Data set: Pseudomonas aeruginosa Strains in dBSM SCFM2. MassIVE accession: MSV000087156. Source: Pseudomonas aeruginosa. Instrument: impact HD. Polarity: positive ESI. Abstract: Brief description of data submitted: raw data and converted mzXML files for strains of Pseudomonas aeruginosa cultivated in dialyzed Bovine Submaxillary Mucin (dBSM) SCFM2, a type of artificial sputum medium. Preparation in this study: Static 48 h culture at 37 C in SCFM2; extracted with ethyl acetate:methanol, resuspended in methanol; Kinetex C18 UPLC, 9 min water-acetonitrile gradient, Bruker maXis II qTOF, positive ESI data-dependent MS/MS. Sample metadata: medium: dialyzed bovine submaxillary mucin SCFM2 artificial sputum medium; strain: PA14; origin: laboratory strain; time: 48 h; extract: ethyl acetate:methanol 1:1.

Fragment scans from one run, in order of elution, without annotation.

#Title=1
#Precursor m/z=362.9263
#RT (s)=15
	86.0964 | 77
	98.9202 | 47
	112.8969 | 58
	120.0067 | 67
	133.0315 | 27
	138.0605 | 35
	144.9920 | 47
	156.0430 | 99
	162.0529 | 41
	169.0961 | 26
	171.1472 | 30
	174.9516 | 25
	176.0658 | 93
	186.0480 | 24
	194.0244 | 64
	210.0804 | 654
	214.0099 | 45
	232.0618 | 1000
	233.0662 | 157
	248.0364 | 955
	254.0439 | 547
	255.0491 | 74
	270.0198 | 161
	304.1337 | 34
	309.0870 | 26
	336.0692 | 43

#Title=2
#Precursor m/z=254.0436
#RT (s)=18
	70.0634 | 193
	84.9617 | 56
	91.0561 | 73
	98.0611 | 267
	116.0702 | 85
	122.0952 | 65
	125.0702 | 679
	140.0712 | 116
	155.0844 | 86
	160.0367 | 53
	167.1184 | 525
	180.1047 | 70
	191.0678 | 89
	195.1134 | 1000
	210.0754 | 83
	254.0415 | 417

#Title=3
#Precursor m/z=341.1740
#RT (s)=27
	72.0813 | 13
	81.0357 | 25
	100.0778 | 31
	123.0125 | 33
	135.0331 | 20
	143.1186 | 11
	152.0578 | 133
	165.0527 | 14
	185.0974 | 12
	205.9586 | 18
	210.0795 | 1000
	232.0599 | 18
	244.0038 | 12
	248.0273 | 107
	264.0006 | 26
	311.0324 | 12

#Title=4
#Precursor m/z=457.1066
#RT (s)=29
	113.0343 | 28
	136.0617 | 80
	157.0789 | 32
	176.0689 | 47
	210.0797 | 153
	215.1437 | 31
	226.0746 | 32
	232.0622 | 150
	248.0356 | 1000
	249.0406 | 122
	251.1492 | 110
	285.1196 | 32
	307.9868 | 42
	346.1787 | 37
	363.9369 | 35

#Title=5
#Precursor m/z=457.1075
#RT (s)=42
	86.0974 | 106
	110.0678 | 68
	136.0766 | 55
	152.0431 | 40
	169.8127 | 36
	185.1037 | 40
	196.1376 | 33
	198.0448 | 35
	210.0830 | 98
	211.1222 | 86
	232.0599 | 146
	242.1923 | 38
	248.0358 | 1000
	254.0442 | 79
	265.1155 | 41
	266.0340 | 34
	301.1963 | 42
	311.0739 | 32
	384.3682 | 39

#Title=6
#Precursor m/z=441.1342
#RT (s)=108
	144.9947 | 100
	169.0977 | 34
	232.0609 | 1000
	286.0536 | 37

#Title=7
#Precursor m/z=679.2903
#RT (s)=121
	84.0796 | 63
	114.0531 | 67
	131.0796 | 66
	167.1173 | 83
	375.1276 | 64
	399.1365 | 51
	412.6590 | 73
	417.1576 | 40
	545.7881 | 42
	570.2567 | 43
	584.2397 | 60
	597.2563 | 107
	600.2631 | 58
	612.2769 | 56
	612.8126 | 104
	621.2644 | 60
	626.2631 | 76
	635.2726 | 90
	639.2774 | 72
	640.7541 | 40
	643.7972 | 53
	648.7701 | 100
	657.2756 | 187
	662.2834 | 66
	665.3010 | 81
	670.2855 | 176
	676.8278 | 189
	679.2870 | 1000

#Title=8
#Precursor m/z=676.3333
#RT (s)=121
	206.1189 | 99
	327.1219 | 112
	371.1255 | 115
	406.6596 | 225
	416.1585 | 225
	431.6884 | 103
	456.6566 | 119
	508.7052 | 110
	519.7542 | 112
	544.2916 | 177
	549.3131 | 115
	563.7636 | 115
	586.7769 | 121
	589.2581 | 108
	611.8129 | 769
	618.7515 | 103
	626.7535 | 142
	634.7565 | 222
	635.7640 | 151
	639.7568 | 166
	648.2669 | 267
	656.2963 | 193
	657.7783 | 193
	664.2840 | 196
	667.3359 | 434
	670.2906 | 578
	671.2889 | 240
	676.3372 | 1000

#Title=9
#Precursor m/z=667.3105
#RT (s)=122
	113.0718 | 50
	136.0585 | 29
	167.1171 | 35
	203.1017 | 31
	287.0932 | 39
	320.9950 | 26
	417.1628 | 36
	425.1790 | 24
	432.7008 | 34
	493.2238 | 35
	515.7393 | 23
	529.2422 | 55
	537.7568 | 44
	554.7438 | 29
	561.7184 | 27
	566.2685 | 27
	621.8030 | 38
	627.7879 | 79
	639.3052 | 29
	645.3071 | 26
	649.2071 | 29
	653.3145 | 38
	658.8065 | 107
	667.3099 | 1000

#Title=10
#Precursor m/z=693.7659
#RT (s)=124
	98.0577 | 54
	210.0795 | 57
	280.1256 | 35
	351.0405 | 36
	375.1430 | 49
	440.1336 | 34
	463.1703 | 34
	499.1935 | 56
	505.1755 | 39
	519.5324 | 39
	543.1990 | 36
	558.2335 | 37
	598.2216 | 57
	604.7141 | 34
	615.7550 | 41
	618.2438 | 37
	623.2275 | 38
	635.2371 | 53
	644.2458 | 55
	650.7245 | 33
	654.2435 | 53
	656.7554 | 37
	662.7429 | 46
	663.7446 | 35
	671.7474 | 96
	679.7678 | 116
	684.7641 | 180
	693.7689 | 1000

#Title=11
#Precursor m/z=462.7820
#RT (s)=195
	70.0642 | 608
	84.0838 | 90
	102.0538 | 133
	129.1020 | 112
	136.0780 | 261
	167.1153 | 59
	183.1484 | 102
	209.1223 | 72
	211.1443 | 316
	226.1528 | 345
	229.1540 | 1000
	230.1570 | 310
	233.1288 | 329
	261.1292 | 72
	267.1723 | 68
	286.6846 | 49
	300.1887 | 69
	321.2291 | 452
	323.2076 | 273
	326.2098 | 339
	339.2383 | 343
	389.2170 | 107
	418.2767 | 139
	420.2751 | 82
	436.2960 | 280
	439.2701 | 90
	445.2669 | 50
	457.2854 | 107

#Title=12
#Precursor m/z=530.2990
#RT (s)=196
	86.0957 | 164
	127.0874 | 194
	141.1028 | 55
	146.1075 | 49
	155.0834 | 283
	157.0963 | 114
	169.1317 | 60
	171.1100 | 80
	173.0909 | 96
	183.1488 | 89
	187.0666 | 60
	201.1220 | 100
	229.1537 | 1000
	245.1226 | 124
	256.0913 | 60
	285.1485 | 55
	302.1534 | 84
	334.9206 | 63
	360.1954 | 63
	376.2250 | 85
	418.2631 | 65
	442.2292 | 53
	443.1931 | 53

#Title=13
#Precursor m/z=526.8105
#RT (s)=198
	70.0642 | 379
	86.0985 | 99
	129.1024 | 203
	138.0854 | 78
	155.0822 | 226
	156.0742 | 61
	183.1543 | 109
	199.1784 | 84
	212.1449 | 179
	213.1417 | 54
	215.1460 | 74
	225.1335 | 57
	229.1550 | 1000
	233.1295 | 62
	241.1329 | 60
	254.1508 | 93
	286.1744 | 91
	310.2204 | 101
	319.1762 | 61
	326.2044 | 285
	356.1945 | 66
	369.1790 | 60
	417.2102 | 83
	433.2579 | 56
	472.7228 | 60
	519.3284 | 71

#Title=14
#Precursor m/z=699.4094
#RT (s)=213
	88.0379 | 51
	119.0882 | 65
	136.0762 | 125
	183.1483 | 72
	201.1255 | 48
	211.1463 | 131
	229.1581 | 220
	247.1123 | 70
	261.1258 | 121
	286.1402 | 60
	308.1990 | 122
	326.2078 | 1000
	356.1981 | 73
	374.2061 | 120
	405.1989 | 45
	456.2438 | 42
	471.2647 | 235
	489.2689 | 124
	525.0661 | 42
	570.3256 | 47
	628.2365 | 43
	699.4130 | 572

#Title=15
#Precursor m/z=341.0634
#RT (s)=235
	70.9957 | 126
	94.0660 | 62
	97.0106 | 33
	100.0195 | 132
	128.0537 | 231
	146.0282 | 601
	160.0428 | 106
	172.0428 | 1000
	196.0448 | 123
	206.0286 | 772
	208.0440 | 50
	236.0675 | 32
	240.0143 | 69
	341.0632 | 192

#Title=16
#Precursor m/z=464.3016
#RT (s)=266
	80.9512 | 49
	135.0028 | 29
	138.0548 | 75
	144.0642 | 132
	158.0806 | 33
	168.0639 | 54
	175.1130 | 34
	186.0727 | 30
	209.1278 | 54
	227.1419 | 74
	235.1455 | 40
	260.1637 | 1000
	271.1186 | 39
	283.0891 | 50
	293.1893 | 32
	317.2296 | 132
	335.2382 | 344
	336.2399 | 83
	353.2478 | 89
	390.7830 | 29
	428.2770 | 44
	446.2885 | 61

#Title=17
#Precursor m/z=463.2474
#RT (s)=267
	92.0562 | 24
	138.0603 | 64
	148.1240 | 34
	168.0669 | 60
	187.0792 | 28
	228.9374 | 44
	260.1642 | 1000
	261.1686 | 257
	335.2362 | 101
	410.2692 | 71

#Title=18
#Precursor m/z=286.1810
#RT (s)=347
	88.0762 | 51
	112.9603 | 92
	132.0435 | 128
	144.0466 | 168
	159.0679 | 218
	184.0746 | 239
	198.0885 | 102
	286.1814 | 1000

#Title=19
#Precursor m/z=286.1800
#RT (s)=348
	116.0784 | 60
	132.0508 | 75
	146.0611 | 126
	159.0684 | 284
	162.0551 | 65
	172.0731 | 168
	175.0612 | 164
	184.0761 | 282
	186.0538 | 157
	187.0577 | 34
	198.0907 | 547
	212.1091 | 89
	228.1454 | 29
	240.1374 | 81
	286.1803 | 1000

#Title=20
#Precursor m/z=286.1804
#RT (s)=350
	69.0318 | 17
	95.0850 | 17
	113.0592 | 12
	132.0448 | 60
	144.0432 | 62
	156.0826 | 33
	159.0691 | 269
	162.0545 | 32
	172.0769 | 109
	175.0626 | 70
	184.0756 | 238
	188.0748 | 27
	198.0922 | 501
	202.0862 | 50
	212.1057 | 22
	226.1243 | 62
	240.1402 | 68
	254.1581 | 20
	286.1808 | 1000

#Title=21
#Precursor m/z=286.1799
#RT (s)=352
	116.0509 | 18
	132.0441 | 66
	146.0611 | 63
	156.0817 | 18
	159.0678 | 206
	162.0548 | 80
	168.0819 | 13
	170.0629 | 19
	171.0689 | 44
	172.0760 | 135
	174.0558 | 68
	175.0611 | 82
	183.0674 | 68
	184.0757 | 438
	186.0557 | 83
	188.0712 | 52
	197.0882 | 22
	198.0922 | 628
	202.0861 | 27
	210.0894 | 10
	212.1063 | 94
	215.1289 | 11
	226.1231 | 60
	240.1379 | 65
	242.1503 | 12
	254.1563 | 24
	268.1712 | 19
	286.1805 | 1000

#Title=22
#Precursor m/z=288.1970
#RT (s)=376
	120.0497 | 29
	144.0428 | 40
	148.0837 | 31
	159.0691 | 579
	162.0560 | 175
	172.0768 | 106
	176.0665 | 83
	186.0899 | 136
	270.1856 | 67
	288.1953 | 1000

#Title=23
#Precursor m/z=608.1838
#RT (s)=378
	135.0060 | 138
	149.0588 | 56
	200.9540 | 104
	260.1645 | 199
	275.1363 | 54
	305.0382 | 112
	349.0260 | 1000
	373.9274 | 54
	403.1649 | 159
	421.1643 | 73
	463.1637 | 61
	491.1545 | 158
	503.1877 | 216
	505.1948 | 80
	507.1378 | 246
	562.1748 | 93
	564.1914 | 129
	608.1856 | 917

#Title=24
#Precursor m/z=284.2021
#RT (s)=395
	146.0619 | 105
	159.0674 | 361
	172.0765 | 310
	184.0772 | 491
	197.0811 | 137
	199.0999 | 91
	284.2010 | 1000

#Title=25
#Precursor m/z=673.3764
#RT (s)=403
	86.0973 | 34
	123.0427 | 24
	211.1273 | 66
	281.1565 | 25
	315.1053 | 105
	357.1972 | 49
	381.2624 | 310
	503.2460 | 146
	527.3203 | 76
	673.3774 | 1000

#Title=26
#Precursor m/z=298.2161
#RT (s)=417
	109.1003 | 17
	159.0674 | 224
	172.0748 | 134
	184.0769 | 222
	199.1000 | 57
	298.2164 | 1000

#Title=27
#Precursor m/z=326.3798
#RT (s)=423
	87.9770 | 9
	124.1173 | 8
	184.2065 | 29
	186.2209 | 214
	191.1013 | 8
	265.1047 | 7
	326.3774 | 1000

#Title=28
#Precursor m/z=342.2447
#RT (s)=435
	105.0349 | 60
	144.0440 | 87
	159.0698 | 264
	162.0566 | 58
	172.0767 | 274
	186.0926 | 55
	199.1033 | 57
	205.9136 | 65
	240.2291 | 137
	301.1519 | 74
	342.2452 | 1000

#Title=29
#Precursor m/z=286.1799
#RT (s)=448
	80.9469 | 72
	146.0577 | 164
	158.9427 | 81
	175.0616 | 463
	186.0542 | 408
	188.0709 | 185
	202.0857 | 117
	228.1613 | 60
	284.3323 | 175
	286.1780 | 1000

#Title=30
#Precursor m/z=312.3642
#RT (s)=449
	85.0980 | 37
	175.0619 | 59
	312.3614 | 1000

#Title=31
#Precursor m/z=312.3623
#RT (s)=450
	60.0814 | 64
	123.9837 | 41
	161.0951 | 32
	178.1130 | 33
	184.0765 | 55
	185.0890 | 55
	230.1417 | 40
	312.3623 | 1000

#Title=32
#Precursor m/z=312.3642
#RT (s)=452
	173.0842 | 45
	312.3633 | 1000

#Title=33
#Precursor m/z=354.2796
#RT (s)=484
	90.9764 | 12
	128.0040 | 8
	135.0027 | 7
	172.0766 | 120
	186.0924 | 44
	214.1228 | 23
	257.1718 | 15
	291.2820 | 9
	298.2172 | 9
	352.2616 | 10
	354.2786 | 1000

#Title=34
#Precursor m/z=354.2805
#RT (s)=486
	82.9495 | 11
	123.1145 | 13
	159.0684 | 116
	172.0756 | 126
	196.0897 | 13
	256.1700 | 9
	295.1295 | 9
	354.2808 | 1000

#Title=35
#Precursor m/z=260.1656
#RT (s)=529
	102.0910 | 64
	132.9848 | 45
	147.0658 | 95
	175.0632 | 574
	260.1638 | 1000

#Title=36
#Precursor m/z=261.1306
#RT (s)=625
	107.0327 | 68
	123.0858 | 95
	131.0673 | 86
	162.0493 | 79
	171.0674 | 74
	175.0626 | 1000
	261.1302 | 463

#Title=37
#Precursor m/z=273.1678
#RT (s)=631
	106.0828 | 112
	159.0675 | 112
	160.0693 | 52
	230.1367 | 101
	256.2624 | 105
	273.1655 | 1000

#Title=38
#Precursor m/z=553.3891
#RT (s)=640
	263.1958 | 62
	298.3435 | 19
	312.1691 | 14
	313.1777 | 866
	314.1819 | 184
	550.6216 | 89
	551.6265 | 1000
	553.3843 | 492

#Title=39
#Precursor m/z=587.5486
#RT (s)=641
	90.9750 | 26
	135.0013 | 30
	147.1108 | 9
	162.0503 | 15
	212.0903 | 10
	226.2450 | 11
	242.9695 | 11
	245.0968 | 10
	247.0873 | 10
	269.0002 | 10
	303.1120 | 10
	327.2608 | 8
	349.2367 | 31
	355.2751 | 40
	377.2606 | 14
	383.1923 | 10
	419.1932 | 9
	519.2546 | 27
	521.3773 | 197
	563.9342 | 10
	585.3585 | 19
	585.5296 | 24
	587.5412 | 1000

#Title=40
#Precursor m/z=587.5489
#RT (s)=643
	80.9483 | 14
	90.9757 | 25
	127.1134 | 22
	138.0745 | 16
	156.1484 | 21
	200.9540 | 18
	232.0420 | 14
	279.1219 | 10
	315.0091 | 11
	328.2631 | 12
	349.2335 | 28
	355.2883 | 22
	377.2675 | 38
	521.3785 | 215
	564.3536 | 16
	585.4767 | 16
	585.6057 | 14
	587.5479 | 1000

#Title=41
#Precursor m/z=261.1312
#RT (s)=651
	90.9746 | 60
	146.0588 | 198
	175.0619 | 1000
	188.0686 | 164

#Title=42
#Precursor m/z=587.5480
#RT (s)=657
	123.0402 | 13
	135.0044 | 21
	163.0740 | 17
	244.9810 | 11
	255.0549 | 8
	273.1243 | 11
	311.1772 | 8
	315.1916 | 8
	358.8499 | 8
	392.9323 | 11
	431.2549 | 8
	478.2733 | 7
	519.2608 | 13
	554.3629 | 18
	585.5355 | 21
	587.5480 | 1000

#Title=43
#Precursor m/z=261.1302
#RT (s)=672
	102.0896 | 74
	134.0582 | 76
	147.0677 | 193
	161.1069 | 113
	175.0630 | 1000
	177.0720 | 91
	217.0891 | 65

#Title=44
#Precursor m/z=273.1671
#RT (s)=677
	88.0752 | 100
	124.0867 | 86
	174.0735 | 47
	213.0909 | 48
	230.1385 | 115
	273.1675 | 1000

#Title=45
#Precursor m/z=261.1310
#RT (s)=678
	102.0895 | 86
	147.0680 | 231
	175.0623 | 1000
	188.0692 | 205
	261.1302 | 491

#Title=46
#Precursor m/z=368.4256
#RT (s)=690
	90.9767 | 11
	116.1419 | 11
	151.0376 | 15
	175.0137 | 10
	200.9560 | 12
	252.1970 | 13
	289.1644 | 12
	324.3281 | 106
	325.3312 | 17
	368.4251 | 1000

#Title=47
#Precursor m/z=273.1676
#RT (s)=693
	100.0759 | 88
	189.1148 | 70
	255.1768 | 44
	273.1664 | 1000

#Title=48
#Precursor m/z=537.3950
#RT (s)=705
	64.9767 | 6
	135.0281 | 6
	158.9661 | 8
	200.9522 | 102
	223.0918 | 8
	282.2817 | 5
	307.1543 | 5
	336.9290 | 6
	369.2077 | 18
	535.3112 | 10
	535.4911 | 8
	537.3939 | 1000

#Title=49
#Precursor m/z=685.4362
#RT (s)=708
	195.0970 | 11
	200.9513 | 26
	249.1101 | 15
	329.0283 | 10
	379.1171 | 15
	408.9261 | 10
	537.3890 | 23
	596.6778 | 13
	617.5054 | 10
	639.4466 | 10
	663.6520 | 14
	668.3806 | 10
	677.4163 | 14
	683.4232 | 20
	683.5464 | 38
	685.4325 | 1000

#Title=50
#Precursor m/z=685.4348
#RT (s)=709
	104.1096 | 5
	159.0415 | 9
	175.0351 | 6
	216.9258 | 7
	226.9469 | 14
	537.3941 | 15
	667.4546 | 8
	672.8955 | 5
	683.5479 | 18
	685.4305 | 1000

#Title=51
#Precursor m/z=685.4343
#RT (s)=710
	685.4310 | 1000
